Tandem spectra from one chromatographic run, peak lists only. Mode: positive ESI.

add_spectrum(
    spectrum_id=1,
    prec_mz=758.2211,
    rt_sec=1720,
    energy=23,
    mass_to_charge=np.array([299.0613,503.1077,429.0883,415.0374,355.0693,359.0284,281.0519,221.0852,239.0956,225.0437,295.1016,167.0557,149.0448,202.0890,80.9479,341.0190,503.0355,693.2699,751.5899,199.8214,113.0106,110.0404]),
    rel_int=np.array([1.000,0.622,0.609,0.521,0.442,0.364,0.307,0.188,0.166,0.162,0.114,0.105,0.098,0.081,0.075,0.071,0.059,0.059,0.058,0.056,0.056,0.052])
)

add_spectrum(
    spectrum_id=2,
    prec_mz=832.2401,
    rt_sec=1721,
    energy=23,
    mass_to_charge=np.array([355.0695,415.0364,299.0617,429.0893,281.0503,221.0846,359.0276,556.7941,325.8015,114.9976,813.8526,136.1660]),
    rel_int=np.array([1.000,0.268,0.245,0.222,0.165,0.164,0.137,0.097,0.088,0.087,0.086,0.081])
)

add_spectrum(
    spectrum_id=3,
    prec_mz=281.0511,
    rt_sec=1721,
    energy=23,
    mass_to_charge=np.array([281.0508,223.9310,65.9022,215.9035,156.1845,180.0610,92.0192,258.9065]),
    rel_int=np.array([1.000,0.393,0.366,0.365,0.364,0.359,0.339,0.323])
)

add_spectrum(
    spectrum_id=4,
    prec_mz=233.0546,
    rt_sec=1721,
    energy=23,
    mass_to_charge=np.array([233.0541,228.9676,96.9453,113.8580,72.0933,110.9386]),
    rel_int=np.array([1.000,0.303,0.175,0.158,0.148,0.126])
)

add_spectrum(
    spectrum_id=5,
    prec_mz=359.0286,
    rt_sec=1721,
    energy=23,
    mass_to_charge=np.array([51.2058,136.1941,59.3517,50.6928,50.1872,138.8935,100.9925,76.6785,85.3388,136.6060]),
    rel_int=np.array([1.000,0.986,0.965,0.955,0.932,0.924,0.923,0.908,0.890,0.850])
)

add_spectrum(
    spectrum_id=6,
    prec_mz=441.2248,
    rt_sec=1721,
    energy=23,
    mass_to_charge=np.array([441.2245,202.0891,330.0230,52.9635,290.8493,366.0913,97.8814]),
    rel_int=np.array([1.000,0.066,0.041,0.040,0.038,0.038,0.037])
)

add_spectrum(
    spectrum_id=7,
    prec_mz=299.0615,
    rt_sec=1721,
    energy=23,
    mass_to_charge=np.array([228.9708,202.0892,228.9555,288.7086,174.0943,148.8191]),
    rel_int=np.array([1.000,0.371,0.344,0.185,0.185,0.175])
)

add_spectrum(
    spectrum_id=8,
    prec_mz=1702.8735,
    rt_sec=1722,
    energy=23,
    mass_to_charge=np.array([178.8020,176.4005,159.5542,453.9136,173.7614,459.1726,213.3773,204.4682,195.2955,198.3262,283.5625]),
    rel_int=np.array([1.000,0.984,0.971,0.961,0.954,0.943,0.888,0.856,0.842,0.828,0.812])
)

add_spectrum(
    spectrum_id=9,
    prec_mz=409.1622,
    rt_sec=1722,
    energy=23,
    mass_to_charge=np.array([409.1624,202.0658,318.7910,390.3473,392.3108,106.1214]),
    rel_int=np.array([1.000,0.893,0.589,0.573,0.573,0.498])
)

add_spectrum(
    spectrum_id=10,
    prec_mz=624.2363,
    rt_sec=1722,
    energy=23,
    mass_to_charge=np.array([228.9660,202.0890,328.1051,254.2386,138.8878]),
    rel_int=np.array([1.000,0.844,0.410,0.405,0.396])
)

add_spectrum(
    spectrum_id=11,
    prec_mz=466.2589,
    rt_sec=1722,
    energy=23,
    mass_to_charge=np.array([228.9703,202.0657,86.0420,106.7064,135.6143,128.1992,102.6673,106.7649]),
    rel_int=np.array([1.000,0.880,0.644,0.595,0.576,0.573,0.561,0.542])
)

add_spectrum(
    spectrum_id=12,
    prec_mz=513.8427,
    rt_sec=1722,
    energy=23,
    mass_to_charge=np.array([202.0892,228.9639,462.7467,143.8142,179.1799,173.1834,407.4042,317.0184]),
    rel_int=np.array([1.000,0.798,0.589,0.525,0.517,0.500,0.500,0.477])
)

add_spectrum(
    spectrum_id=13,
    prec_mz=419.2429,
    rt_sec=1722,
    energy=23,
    mass_to_charge=np.array([228.9633,88.9509,213.1761,54.0843]),
    rel_int=np.array([1.000,0.614,0.600,0.532])
)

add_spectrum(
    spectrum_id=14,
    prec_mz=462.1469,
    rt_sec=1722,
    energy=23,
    mass_to_charge=np.array([77.0374,393.3276,109.1241,58.0824,359.1069]),
    rel_int=np.array([1.000,0.892,0.853,0.839,0.775])
)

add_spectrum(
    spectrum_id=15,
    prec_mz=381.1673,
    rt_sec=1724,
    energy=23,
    mass_to_charge=np.array([381.1666,368.2658,247.7872,110.9883]),
    rel_int=np.array([1.000,0.057,0.054,0.050])
)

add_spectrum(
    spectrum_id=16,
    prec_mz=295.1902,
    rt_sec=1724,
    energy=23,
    mass_to_charge=np.array([164.9207,295.1880,205.9364,73.8996,79.9110]),
    rel_int=np.array([1.000,0.809,0.745,0.732,0.654])
)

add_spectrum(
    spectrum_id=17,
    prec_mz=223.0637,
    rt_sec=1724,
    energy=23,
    mass_to_charge=np.array([223.0634,210.8705,51.0540]),
    rel_int=np.array([1.000,0.202,0.167])
)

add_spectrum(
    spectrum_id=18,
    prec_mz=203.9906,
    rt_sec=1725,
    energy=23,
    mass_to_charge=np.array([203.9906,127.9644]),
    rel_int=np.array([1.000,0.117])
)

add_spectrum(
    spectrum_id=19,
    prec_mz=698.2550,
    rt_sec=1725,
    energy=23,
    mass_to_charge=np.array([225.8304,150.9930,439.7242,234.2470,132.8971,142.1606]),
    rel_int=np.array([1.000,0.973,0.954,0.951,0.941,0.851])
)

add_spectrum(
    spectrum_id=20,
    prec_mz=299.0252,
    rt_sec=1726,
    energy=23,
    mass_to_charge=np.array([202.0890,225.1277,264.0206,228.9631,275.1570,62.0418,286.1780,73.0729,77.9670]),
    rel_int=np.array([1.000,0.870,0.687,0.617,0.599,0.582,0.540,0.539,0.521])
)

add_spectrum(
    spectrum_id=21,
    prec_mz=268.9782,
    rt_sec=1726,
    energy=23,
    mass_to_charge=np.array([202.0656,134.0634,262.7844,53.9732,75.1036]),
    rel_int=np.array([1.000,0.664,0.663,0.648,0.596])
)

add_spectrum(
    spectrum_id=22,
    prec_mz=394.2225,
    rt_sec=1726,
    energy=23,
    mass_to_charge=np.array([228.9697,278.7085,378.4548,215.7709,101.9430,62.9303]),
    rel_int=np.array([1.000,0.567,0.515,0.512,0.501,0.458])
)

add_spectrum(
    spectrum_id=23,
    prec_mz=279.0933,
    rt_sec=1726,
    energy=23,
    mass_to_charge=np.array([279.0936,202.0891,228.9636,77.8750,72.0022,168.2112,140.9495,98.0239]),
    rel_int=np.array([1.000,0.114,0.068,0.063,0.058,0.057,0.056,0.056])
)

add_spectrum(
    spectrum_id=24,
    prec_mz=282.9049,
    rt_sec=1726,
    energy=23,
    mass_to_charge=np.array([202.0890,189.0607,204.9078,241.0327,70.0686,227.7371,69.0237,112.0726,248.7983,143.8663,138.1078,73.9931]),
    rel_int=np.array([1.000,0.731,0.712,0.665,0.615,0.614,0.613,0.595,0.594,0.580,0.569,0.553])
)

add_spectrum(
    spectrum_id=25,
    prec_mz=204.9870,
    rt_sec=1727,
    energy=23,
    mass_to_charge=np.array([204.9870,202.0659,203.2143,144.0493,79.0729,85.9880,49.9631]),
    rel_int=np.array([1.000,0.183,0.120,0.112,0.112,0.099,0.098])
)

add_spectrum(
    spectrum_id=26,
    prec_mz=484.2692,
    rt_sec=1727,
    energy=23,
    mass_to_charge=np.array([484.2748,228.9602,228.9723,250.9686,396.1131,168.9312,298.8891,88.9781]),
    rel_int=np.array([1.000,0.652,0.609,0.483,0.482,0.475,0.464,0.461])
)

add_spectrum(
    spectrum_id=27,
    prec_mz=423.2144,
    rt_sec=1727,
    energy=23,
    mass_to_charge=np.array([423.2142,183.9933,132.1536,281.0916,408.2260]),
    rel_int=np.array([1.000,0.086,0.080,0.077,0.072])
)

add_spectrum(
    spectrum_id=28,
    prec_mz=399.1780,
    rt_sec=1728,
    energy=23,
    mass_to_charge=np.array([399.1772,228.9675,328.0658,248.1919,368.8915,112.9420,329.0695,148.8626]),
    rel_int=np.array([1.000,0.030,0.025,0.023,0.023,0.022,0.020,0.020])
)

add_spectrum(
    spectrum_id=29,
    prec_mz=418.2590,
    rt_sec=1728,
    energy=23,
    mass_to_charge=np.array([228.9672,88.9783,386.3357,121.9933]),
    rel_int=np.array([1.000,0.889,0.869,0.751])
)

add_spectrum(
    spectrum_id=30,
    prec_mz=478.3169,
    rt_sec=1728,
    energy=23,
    mass_to_charge=np.array([202.0891,88.9784,169.9475,228.9632,57.0057,89.9355]),
    rel_int=np.array([1.000,0.719,0.674,0.637,0.545,0.527])
)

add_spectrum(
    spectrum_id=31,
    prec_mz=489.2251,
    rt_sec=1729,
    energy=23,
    mass_to_charge=np.array([489.2247,228.9661,129.1651,130.8783,349.7780]),
    rel_int=np.array([1.000,0.089,0.065,0.058,0.055])
)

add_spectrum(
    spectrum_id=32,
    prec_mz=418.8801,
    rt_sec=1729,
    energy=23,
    mass_to_charge=np.array([228.9668,191.2684,140.9486,60.3366,111.4382,197.4071,185.8044,98.5962]),
    rel_int=np.array([1.000,0.606,0.514,0.504,0.482,0.453,0.449,0.446])
)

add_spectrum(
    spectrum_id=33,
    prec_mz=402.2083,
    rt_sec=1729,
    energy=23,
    mass_to_charge=np.array([228.9686,131.5212,77.4022,60.8159,141.0130,116.6294,171.6079,52.2153,68.1241,158.3276,214.5621,69.3402,283.5575,175.4585,116.3351]),
    rel_int=np.array([1.000,0.731,0.686,0.674,0.665,0.652,0.651,0.650,0.646,0.646,0.622,0.617,0.604,0.575,0.573])
)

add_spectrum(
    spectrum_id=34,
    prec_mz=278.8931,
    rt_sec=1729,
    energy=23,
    mass_to_charge=np.array([202.0892,62.0161,250.8776]),
    rel_int=np.array([1.000,0.529,0.514])
)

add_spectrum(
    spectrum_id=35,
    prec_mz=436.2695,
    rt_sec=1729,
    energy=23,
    mass_to_charge=np.array([319.9557,94.5232,88.9783,56.4797,67.5556,65.3918,188.9767,59.7656]),
    rel_int=np.array([1.000,0.982,0.967,0.745,0.744,0.741,0.715,0.709])
)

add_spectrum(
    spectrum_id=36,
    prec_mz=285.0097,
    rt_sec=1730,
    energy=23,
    mass_to_charge=np.array([202.0658,228.9668,243.1228,207.9379,261.0785]),
    rel_int=np.array([1.000,0.934,0.549,0.545,0.539])
)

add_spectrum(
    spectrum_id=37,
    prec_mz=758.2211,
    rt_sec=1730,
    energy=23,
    mass_to_charge=np.array([299.0615,503.1072,429.0889,415.0362,355.0693,281.0505,202.0778,359.0277,239.0956,221.0847,225.0430,167.0557,341.0170,228.9617,553.8694,295.1032,624.5398,320.0021,149.0450]),
    rel_int=np.array([1.000,0.646,0.557,0.526,0.448,0.396,0.362,0.351,0.289,0.196,0.136,0.119,0.104,0.073,0.069,0.065,0.059,0.056,0.055])
)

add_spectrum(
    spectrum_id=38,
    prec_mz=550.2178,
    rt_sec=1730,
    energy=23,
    mass_to_charge=np.array([202.0777,228.9649,336.6746,470.4013,132.1570,253.8398,509.0107,138.8173,254.7725]),
    rel_int=np.array([1.000,0.233,0.191,0.185,0.173,0.171,0.165,0.161,0.159])
)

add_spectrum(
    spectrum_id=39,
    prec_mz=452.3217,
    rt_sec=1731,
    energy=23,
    mass_to_charge=np.array([202.0780,228.9612,199.0457,331.8945]),
    rel_int=np.array([1.000,0.941,0.145,0.140])
)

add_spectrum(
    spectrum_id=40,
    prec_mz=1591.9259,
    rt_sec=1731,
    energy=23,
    mass_to_charge=np.array([202.0780,951.9641,211.3738,631.5691,181.2055,1561.7484,1573.4847,370.8852,333.7856,1217.8529]),
    rel_int=np.array([1.000,0.251,0.235,0.231,0.230,0.229,0.225,0.214,0.203,0.202])
)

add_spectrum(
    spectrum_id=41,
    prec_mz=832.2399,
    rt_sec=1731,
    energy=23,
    mass_to_charge=np.array([355.0704,202.0778,299.0622,221.0854,429.0887,239.0955,228.9658,281.0512,504.2314,381.6832,674.2073,707.0411,103.0819,381.4667]),
    rel_int=np.array([1.000,0.597,0.297,0.261,0.209,0.202,0.169,0.147,0.136,0.126,0.105,0.103,0.098,0.082])
)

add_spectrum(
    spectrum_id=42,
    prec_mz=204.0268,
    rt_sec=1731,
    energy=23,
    mass_to_charge=np.array([204.0268,202.0780,141.9766,57.9163,50.9915,111.0985]),
    rel_int=np.array([1.000,0.608,0.139,0.138,0.128,0.114])
)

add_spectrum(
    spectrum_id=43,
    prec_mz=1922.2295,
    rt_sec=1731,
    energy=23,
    mass_to_charge=np.array([202.0779,203.0810,968.7125,284.6163,446.9256,203.4637,958.3176,339.5993,375.7356,915.5272,172.1858,195.4896,157.9418]),
    rel_int=np.array([1.000,0.264,0.166,0.163,0.163,0.161,0.154,0.153,0.149,0.144,0.135,0.135,0.135])
)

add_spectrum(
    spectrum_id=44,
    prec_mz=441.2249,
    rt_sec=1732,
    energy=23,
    mass_to_charge=np.array([441.2243,202.0777,204.0630,203.0829,236.9306,219.0309,138.9107]),
    rel_int=np.array([1.000,0.183,0.041,0.040,0.035,0.035,0.033])
)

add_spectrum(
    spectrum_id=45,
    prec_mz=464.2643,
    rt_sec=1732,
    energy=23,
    mass_to_charge=np.array([202.0777,144.8983,250.1035,58.9584]),
    rel_int=np.array([1.000,0.161,0.146,0.142])
)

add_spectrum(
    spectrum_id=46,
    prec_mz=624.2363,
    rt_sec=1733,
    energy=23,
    mass_to_charge=np.array([88.9783,617.9652,237.8313,249.7500,370.8163,498.6855,259.0393]),
    rel_int=np.array([1.000,0.947,0.933,0.866,0.854,0.834,0.685])
)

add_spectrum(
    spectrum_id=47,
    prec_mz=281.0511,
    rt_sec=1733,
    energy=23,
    mass_to_charge=np.array([281.0519,77.9904,50.9383,77.9089]),
    rel_int=np.array([1.000,0.416,0.385,0.383])
)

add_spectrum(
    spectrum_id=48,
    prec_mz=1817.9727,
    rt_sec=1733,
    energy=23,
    mass_to_charge=np.array([681.7927,346.5121,1350.3082,258.2471,608.0084,281.5039,159.3100,340.5432,206.0556]),
    rel_int=np.array([1.000,0.979,0.942,0.911,0.897,0.892,0.843,0.838,0.833])
)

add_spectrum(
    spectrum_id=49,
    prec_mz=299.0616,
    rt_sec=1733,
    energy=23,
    mass_to_charge=np.array([56.0208,228.9578,229.0535]),
    rel_int=np.array([1.000,0.977,0.799])
)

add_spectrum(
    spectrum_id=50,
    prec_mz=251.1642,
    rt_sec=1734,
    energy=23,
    mass_to_charge=np.array([251.1645,135.0806,73.9524,217.0199]),
    rel_int=np.array([1.000,0.549,0.253,0.242])
)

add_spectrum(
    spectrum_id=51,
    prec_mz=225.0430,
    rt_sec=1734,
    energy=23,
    mass_to_charge=np.array([225.0431,128.0473,154.0331,200.9069,102.9118,52.9533,203.0706,167.0374]),
    rel_int=np.array([1.000,0.251,0.219,0.219,0.217,0.215,0.206,0.190])
)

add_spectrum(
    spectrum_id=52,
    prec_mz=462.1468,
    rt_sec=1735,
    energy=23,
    mass_to_charge=np.array([228.9693,202.0891,287.2206,397.8982,282.2545,71.0708,100.9031,51.9979]),
    rel_int=np.array([1.000,0.332,0.188,0.159,0.156,0.154,0.153,0.148])
)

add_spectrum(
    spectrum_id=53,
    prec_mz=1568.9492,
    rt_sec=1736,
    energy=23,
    mass_to_charge=np.array([202.0890,402.6034,900.9972,652.5855,1365.7607,332.5039,170.7787,380.0179,1402.7867,1365.5339,320.9279,484.1034,497.5745]),
    rel_int=np.array([1.000,0.742,0.643,0.614,0.600,0.566,0.559,0.557,0.542,0.540,0.529,0.511,0.506])
)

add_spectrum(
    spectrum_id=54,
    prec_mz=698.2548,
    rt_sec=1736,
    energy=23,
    mass_to_charge=np.array([228.9647,655.4712,261.0026,433.8037,204.8038]),
    rel_int=np.array([1.000,0.741,0.719,0.654,0.601])
)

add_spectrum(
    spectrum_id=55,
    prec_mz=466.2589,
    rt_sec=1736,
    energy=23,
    mass_to_charge=np.array([202.0658,181.8474,57.9197,297.2329,295.9701,194.1505,105.0389,87.0066]),
    rel_int=np.array([1.000,0.868,0.742,0.708,0.688,0.672,0.648,0.642])
)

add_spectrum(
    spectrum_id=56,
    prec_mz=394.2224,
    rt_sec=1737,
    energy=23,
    mass_to_charge=np.array([228.9627,194.8610,88.9779,124.0276,164.0779,163.8335,290.2976,64.9160,306.2993]),
    rel_int=np.array([1.000,0.502,0.471,0.470,0.457,0.457,0.446,0.393,0.374])
)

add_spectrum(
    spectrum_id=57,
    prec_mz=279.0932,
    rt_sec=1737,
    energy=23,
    mass_to_charge=np.array([279.0930,228.9664,88.4392,78.5898,57.7769,63.6073,135.7017,187.8002,159.6248,65.4287]),
    rel_int=np.array([1.000,0.078,0.056,0.053,0.052,0.050,0.047,0.046,0.046,0.043])
)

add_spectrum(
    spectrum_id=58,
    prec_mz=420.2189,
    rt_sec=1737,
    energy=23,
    mass_to_charge=np.array([202.0657,88.9781,98.0023,62.0421,174.0828,82.8786,352.9847,52.9425,104.8777,110.0370]),
    rel_int=np.array([1.000,0.803,0.676,0.666,0.630,0.622,0.615,0.596,0.586,0.543])
)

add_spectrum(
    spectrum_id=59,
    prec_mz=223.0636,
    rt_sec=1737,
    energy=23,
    mass_to_charge=np.array([223.0641,202.0871,138.0031,177.1468]),
    rel_int=np.array([1.000,0.269,0.218,0.214])
)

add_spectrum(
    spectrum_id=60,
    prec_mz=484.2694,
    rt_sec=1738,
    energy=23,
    mass_to_charge=np.array([484.2758,228.9723,228.9594,168.8569,466.1995,333.1760]),
    rel_int=np.array([1.000,0.523,0.511,0.402,0.370,0.344])
)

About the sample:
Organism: Homo sapiens
Instrument: Thermo Orbitrap Exploris 240
Preparation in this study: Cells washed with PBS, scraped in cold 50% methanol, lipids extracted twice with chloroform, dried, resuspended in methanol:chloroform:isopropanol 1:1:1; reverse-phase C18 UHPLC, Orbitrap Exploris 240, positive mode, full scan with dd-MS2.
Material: cultured fibroblast cells
Strain: HFF-hTERT fibroblasts
Time: 72 hours post infection
Treatment: HCMV infection (TB40/E-GFP)
This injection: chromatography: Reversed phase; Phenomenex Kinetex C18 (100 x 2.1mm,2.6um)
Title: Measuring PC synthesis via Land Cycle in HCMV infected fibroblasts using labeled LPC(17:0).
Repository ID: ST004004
